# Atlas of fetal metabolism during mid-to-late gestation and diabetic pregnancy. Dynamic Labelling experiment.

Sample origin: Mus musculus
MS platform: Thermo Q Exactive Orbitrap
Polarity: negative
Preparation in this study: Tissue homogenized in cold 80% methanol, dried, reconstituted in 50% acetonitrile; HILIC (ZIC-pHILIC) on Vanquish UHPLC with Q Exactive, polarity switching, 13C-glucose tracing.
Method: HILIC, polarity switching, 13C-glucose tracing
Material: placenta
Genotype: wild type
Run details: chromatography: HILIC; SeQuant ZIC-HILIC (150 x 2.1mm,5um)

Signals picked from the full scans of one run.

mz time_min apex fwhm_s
381.1088 7.13 4.8e6 18
94.9792 7.13 2.5e6 41
79.9555 7.13 2.4e6 12
125.0053 7.13 2.1e6 15
499.0495 7.13 1.5e6 18
130.0607 7.13 1.1e6 21
374.0353 7.13 5.8e5 15
624.0638 7.13 5.6e5 15
106.9794 7.13 5.3e5 15
749.0780 7.13 4.3e5 15
874.0928 7.13 3.9e5 15
506.1227 7.13 3.4e5 18
335.0940 7.13 3.0e5 35
631.1382 7.13 3.0e5 18
630.1185 7.13 2.4e5 18
171.0050 7.18 1.1e7 22
256.0946 7.18 2.9e6 22
318.0947 7.18 2.3e6 25
197.0207 7.18 2.2e6 22
125.0029 7.18 9.5e5 15
98.0055 7.18 4.2e5 21
353.0949 7.18 4.1e5 15
124.0206 7.18 3.3e5 18
756.1533 7.18 2.2e5 15
880.1473 7.18 2.1e5 15
363.0725 7.23 2.7e6 15
300.0384 7.23 2.3e6 15
125.0163 7.23 1.5e6 21
369.0927 7.23 1.4e6 15
362.0764 7.23 6.5e5 15
113.0230 7.23 5.5e5 37
366.0824 7.23 3.5e5 15
175.0301 7.23 3.5e5 15
368.0968 7.23 2.7e5 15
228.0800 7.23 2.3e5 18
175.0234 7.28 8.0e7 15
145.0604 7.28 1.2e7 26
359.0414 7.28 1.0e7 12
115.0022 7.28 7.8e6 15
358.0451 7.28 2.6e6 12
379.0675 7.28 2.5e6 16
174.0156 7.28 1.3e6 25
79.9556 7.28 1.2e6 18
351.0557 7.28 4.1e5 12
375.0362 7.28 3.4e5 19
108.0110 7.28 2.6e5 22
148.0705 7.28 2.4e5 23
271.0032 7.33 1.3e6 31
131.0447 7.33 1.1e6 26
112.0502 7.33 1.0e6 28
378.0712 7.33 6.4e5 16
399.0937 7.33 3.3e5 10
113.0342 7.33 3.2e5 29
371.0816 7.33 3.1e5 13
165.0179 7.33 2.7e5 16
346.0547 7.39 1.2e7 16
471.0687 7.39 1.9e6 13
127.0498 7.44 1.3e6 26
787.1143 7.44 5.3e5 13
522.0860 7.44 2.9e5 16
367.0505 7.44 2.6e5 26
292.0578 7.44 2.4e5 16
540.0519 7.49 3.8e6 26
662.0997 7.49 3.7e6 26
449.1068 7.49 1.2e6 16
209.0291 7.49 4.6e5 32
167.0424 7.49 3.5e5 20
218.0659 7.54 6.1e5 13
121.0393 7.54 2.4e5 29
987.1995 7.54 2.3e5 16
324.0925 7.60 1.8e7 28
286.0594 7.60 7.9e6 28
292.0795 7.60 3.9e6 28
611.1589 7.60 3.2e6 13
166.0166 7.60 2.9e6 25
617.1790 7.60 1.6e6 13
168.0233 7.60 1.3e6 28
649.1924 7.60 1.2e6 13
116.0339 7.60 1.1e6 28
289.0694 7.60 9.3e5 28
236.0765 7.60 7.5e5 28
671.1532 7.60 6.9e5 13
614.1692 7.60 4.8e5 13
516.1186 7.60 4.4e5 16
291.0760 7.60 3.8e5 16
186.0394 7.60 3.6e5 28
306.0823 7.60 2.9e5 25
528.1356 7.60 2.8e5 13
657.1784 7.60 2.2e5 13
104.0339 7.66 4.3e5 25
299.0237 7.66 3.6e5 32
377.0007 7.66 3.2e5 19
412.0303 7.66 2.9e5 25
471.1034 7.66 2.2e5 16
188.0552 7.71 4.4e6 12
306.0753 7.71 1.2e6 25
231.0611 7.71 7.8e5 16
161.0441 7.71 6.0e5 16
144.0652 7.71 2.9e5 19
321.1292 7.71 2.3e5 29
170.0445 7.71 2.2e5 16
102.0546 7.76 5.0e6 9
261.0719 7.76 1.0e6 16
168.0264 7.76 5.3e5 28
539.1474 7.76 4.7e5 16
170.9955 7.76 3.4e5 42
204.0501 7.76 3.2e5 16
243.0612 7.76 2.7e5 16
383.0823 7.76 2.2e5 16
146.0444 7.81 4.5e7 13
128.0339 7.81 1.0e7 13
103.0580 7.81 1.2e6 13
166.0277 7.81 8.7e5 16
315.0798 7.81 7.9e5 13
493.1268 7.81 2.3e5 16
110.9838 7.86 2.4e6 13
78.9576 7.86 1.6e6 10
267.0713 7.86 9.7e5 13
188.9613 7.86 6.3e5 13
74.0233 7.86 5.6e5 22
266.9390 7.86 4.2e5 16
291.0826 7.86 3.7e5 16
280.0194 7.86 2.7e5 13
214.0474 7.92 7.1e6 25
307.1137 7.92 2.7e5 28
191.0184 7.97 2.0e6 79
87.0073 7.97 1.2e6 44
174.0394 8.02 2.6e7 25
132.0287 8.02 2.4e7 25
130.0496 8.02 2.7e6 25
88.0390 8.02 2.5e6 25
115.0022 8.02 1.6e6 25
114.0182 8.02 1.3e6 25
247.0384 8.02 8.8e5 16
156.0288 8.02 5.6e5 25
301.0643 8.02 5.5e5 12
160.0601 8.02 4.1e5 22
183.0398 8.02 3.0e5 28
250.0485 8.02 2.5e5 16
131.0811 8.07 8.7e5 19
272.0533 8.07 3.9e5 22
174.0869 8.07 2.9e5 22
343.0898 8.07 2.1e5 22
273.0373 8.12 5.3e6 25
96.9682 8.18 2.6e6 31
300.0480 8.18 1.5e6 28
182.0574 8.18 1.5e6 25
166.0529 8.18 1.3e6 12
134.0457 8.18 1.1e6 16
244.0581 8.18 4.6e5 25
94.9792 8.23 2.4e6 76
334.1245 8.23 1.2e6 22
287.0488 8.23 5.5e5 25
154.0107 8.23 4.5e5 19
171.0051 8.28 2.5e6 22
112.0390 8.28 1.9e6 29
190.0167 8.28 5.9e5 29
115.0490 8.28 5.2e5 29
174.0152 8.28 4.6e5 22
558.0623 8.33 5.3e5 22
487.0984 8.39 2.9e6 19
428.0250 8.39 2.8e6 23
166.0530 8.39 1.4e6 13
274.1037 8.39 4.1e5 22
509.0800 8.39 3.0e5 19
323.0276 8.44 2.1e6 23
135.0284 8.44 1.2e6 16
429.0566 8.44 4.3e5 19
280.1029 8.44 2.5e5 19
147.0285 8.49 3.0e6 57
117.0179 8.49 1.1e6 23
298.0228 8.49 5.7e5 19
258.0376 8.49 3.0e5 23
210.0274 8.55 9.0e5 23
168.9894 8.55 8.6e5 23
171.9994 8.55 2.6e5 23
194.9046 8.55 2.5e5 36
448.0027 8.55 2.2e5 19
606.0723 8.60 2.8e7 23
94.9792 8.60 2.4e6 26
302.5327 8.60 1.1e6 23
612.0923 8.60 1.0e6 23
628.0542 8.60 7.8e5 16
611.0885 8.60 3.3e5 23
426.0209 8.66 6.8e6 23
202.0709 8.71 2.4e5 23
769.0733 8.71 2.1e5 16
613.1377 8.76 2.7e6 19
243.0265 8.76 2.9e5 23
179.0548 8.82 7.2e6 16
78.9576 8.82 4.2e6 39
281.0300 8.82 1.7e6 16
303.0119 8.82 1.5e6 19
367.1037 8.82 1.2e6 13
217.9880 8.82 1.1e6 13
161.0441 8.82 9.2e5 19
361.0059 8.82 7.2e5 13
644.1787 8.82 6.9e5 16
193.0341 8.82 6.4e5 23
233.0767 8.82 6.1e5 16
347.0385 8.82 5.6e5 19
444.0303 8.82 4.6e5 13
295.9654 8.82 3.9e5 13
340.9963 8.82 3.8e5 19
170.9955 8.82 3.5e5 55
239.0332 8.82 3.3e5 13
320.0741 8.82 3.2e5 13
366.1075 8.82 2.9e5 13
351.0984 8.82 2.8e5 19
139.0056 8.82 2.4e5 36
260.0879 8.82 2.4e5 16
140.0103 8.87 2.0e7 22
333.0582 8.87 6.8e6 16
229.0108 8.87 1.5e6 22
145.0128 8.87 3.8e5 23
341.1076 8.87 2.4e5 29
219.0610 8.87 2.3e5 16
503.1600 8.87 2.2e5 29
237.9876 8.93 1.6e6 16
219.9770 8.93 4.2e5 19
297.9545 8.93 3.1e5 16
400.9882 8.93 2.6e5 16
274.1401 8.98 1.0e6 19
259.9697 8.98 5.8e5 19
601.1365 8.98 2.8e5 19
322.0433 8.98 2.8e5 45
133.0127 9.03 2.4e7 13
96.9682 9.03 7.9e6 13
357.9463 9.03 2.5e5 19
115.0022 9.08 5.8e6 26
134.0161 9.08 4.6e6 26
135.0195 9.08 3.0e6 26
117.0089 9.08 6.2e5 23
275.0208 9.08 3.3e5 19
238.9759 9.08 3.0e5 16
194.9452 9.14 2.5e6 16
176.9346 9.14 2.1e6 19
259.0215 9.14 1.8e6 26
216.9273 9.14 6.9e5 23
236.9016 9.14 5.7e5 26
292.9225 9.14 5.6e5 16
254.9124 9.14 5.1e5 32
314.9044 9.14 4.7e5 19
265.0417 9.14 4.0e5 23
122.9054 9.14 3.6e5 22
334.8784 9.14 3.3e5 13
356.9980 9.14 2.6e5 19
198.9166 9.14 2.5e5 29
220.8826 9.14 2.5e5 19
308.0564 9.14 2.2e5 39
135.0283 9.19 3.6e6 13
262.0316 9.19 3.9e5 23
133.0127 9.24 2.6e7 13
445.0515 9.24 1.7e6 19
116.0056 9.24 1.0e6 26
136.0228 9.24 9.8e5 13
349.0204 9.24 4.7e5 13
560.1381 9.30 6.0e5 23
629.1327 9.30 4.7e5 20
423.0209 9.30 3.8e5 23
289.0322 9.36 1.1e6 20
168.9893 9.36 2.9e5 23
292.0423 9.36 2.8e5 20
189.0504 9.41 2.3e5 19
135.0284 9.46 1.2e7 26
207.0134 9.46 1.5e6 26
314.0179 9.46 8.4e5 26
625.9453 9.46 3.6e5 23
763.1891 9.46 2.1e5 26
505.9864 9.52 1.0e7 23
565.0457 9.52 7.6e6 19
195.9909 9.52 2.4e6 26
571.0657 9.52 2.0e6 19
568.0556 9.52 1.7e6 19
665.2125 9.52 1.0e6 23
426.0211 9.52 8.2e5 23
527.9688 9.52 5.8e5 19
535.0352 9.52 2.5e5 23
124.0060 9.57 3.9e6 23
482.1004 9.57 2.1e6 23
94.9792 9.57 2.0e6 69
152.0009 9.57 2.0e6 23
241.0109 9.57 1.5e6 26
402.9936 9.62 1.4e6 20
362.0496 9.68 1.4e6 20
174.9456 9.73 5.1e5 83
254.9809 9.73 4.1e5 28
259.0217 9.79 3.6e6 20
425.0794 9.79 2.1e6 17
265.0418 9.79 5.6e5 20
262.0317 9.79 4.5e5 20
234.9127 9.79 2.9e5 34
336.9988 9.79 2.2e5 20
241.0586 9.85 5.5e5 24
262.9622 9.85 4.0e5 17
184.9844 9.91 3.0e6 27
187.9945 9.91 8.3e5 27
303.0825 9.96 4.2e5 17
226.9408 9.96 4.1e5 21
275.0876 9.96 3.5e5 18
827.2653 9.96 2.3e5 24
146.0445 10.02 2.6e6 21
128.0339 10.02 7.0e5 21
102.0547 10.02 3.5e5 21
285.0721 10.02 2.4e5 17
166.0530 10.08 1.4e6 64
88.9866 10.08 6.7e5 10
190.0345 10.08 3.6e5 21
96.9587 10.14 7.3e5 17
154.9460 10.14 2.2e5 38
194.9047 10.20 8.0e5 48
116.9271 10.20 4.5e5 35
172.9566 10.20 3.2e5 38
289.0669 10.20 2.7e5 17
271.0564 10.20 2.5e5 17
272.8825 10.20 2.3e5 51
288.9489 10.31 6.5e5 24
118.9406 10.31 6.1e5 24
210.9712 10.31 2.4e5 24
96.9587 10.37 8.9e6 20
174.9361 10.37 7.6e5 20
216.9083 10.37 6.4e5 17
166.9737 10.37 5.6e5 17
194.9263 10.37 4.8e5 17
588.0730 10.37 4.6e5 17
98.9544 10.37 4.6e5 20
353.0033 10.37 2.6e5 14
96.9586 10.42 5.6e6 13
535.0824 10.42 3.1e5 17
611.1426 10.48 2.2e7 17
305.0679 10.48 3.4e6 13
709.1099 10.48 2.2e6 13
94.9792 10.48 2.1e6 44
633.1245 10.48 1.7e6 20
731.0924 10.48 6.4e5 17
252.9139 10.48 6.1e5 20
306.0661 10.48 2.3e5 13
482.9596 10.54 1.3e6 17
261.0720 10.59 5.2e5 17
655.1064 10.59 4.4e5 24
247.0562 10.59 2.5e5 17
554.1212 10.59 2.4e5 17
442.0156 10.65 5.9e5 17
87.0073 10.65 2.6e5 10
129.0179 10.70 9.2e5 23
85.0281 10.70 3.0e5 27
130.0212 10.70 2.3e5 20
173.0078 10.76 8.9e5 23
191.0184 10.81 2.4e7 23
111.0073 10.81 4.9e6 23
112.0107 10.81 1.5e6 23
194.0285 10.81 1.4e6 23
113.0140 10.81 8.1e5 23
294.9924 10.81 7.2e5 26
87.0073 10.81 5.0e5 16
195.0320 10.81 4.5e5 23
640.1379 10.81 3.7e5 20
372.9692 10.81 3.6e5 26
114.0174 10.81 2.2e5 23
481.9754 10.87 3.2e5 20
604.0678 10.92 1.8e6 16
610.0877 10.92 3.5e5 16
626.0497 10.92 3.3e5 16
607.0778 10.92 3.1e5 16
345.0076 10.98 2.2e5 20
338.9875 11.03 8.4e5 20
360.9696 11.03 2.3e5 20
174.9456 11.03 2.2e5 67
304.0777 11.20 3.0e5 17
159.1125 11.25 3.3e5 17
521.9815 11.48 5.3e5 17
323.1449 11.82 1.1e6 20
94.9792 11.87 2.5e6 70
485.1970 11.87 3.8e5 16
170.9955 11.87 2.6e5 229
145.0967 11.92 2.0e7 17
313.1848 11.92 1.8e6 20
146.1001 11.92 1.3e6 17
319.0623 11.92 1.0e6 20
169.0969 11.92 5.8e5 62
185.0894 11.92 5.3e5 20
265.0562 11.92 3.5e5 20
293.1750 11.92 2.2e5 213
353.1770 11.92 2.2e5 17
341.1905 12.25 2.5e5 19
178.0585 12.30 8.1e5 19
293.0624 12.30 2.1e5 19
173.1030 12.36 6.9e6 19
131.0812 12.36 3.0e6 19
154.9460 12.36 1.7e6 186
195.0851 12.36 1.1e6 19
369.1966 12.36 1.1e6 16
235.0778 12.36 3.8e5 23
156.0764 12.36 2.6e5 19
391.1788 12.36 2.3e5 16
194.9047 12.52 1.5e6 67
320.0613 12.57 2.6e6 13
302.0509 12.57 2.2e6 13
240.0504 12.57 7.4e5 13
342.0430 12.57 6.4e5 16
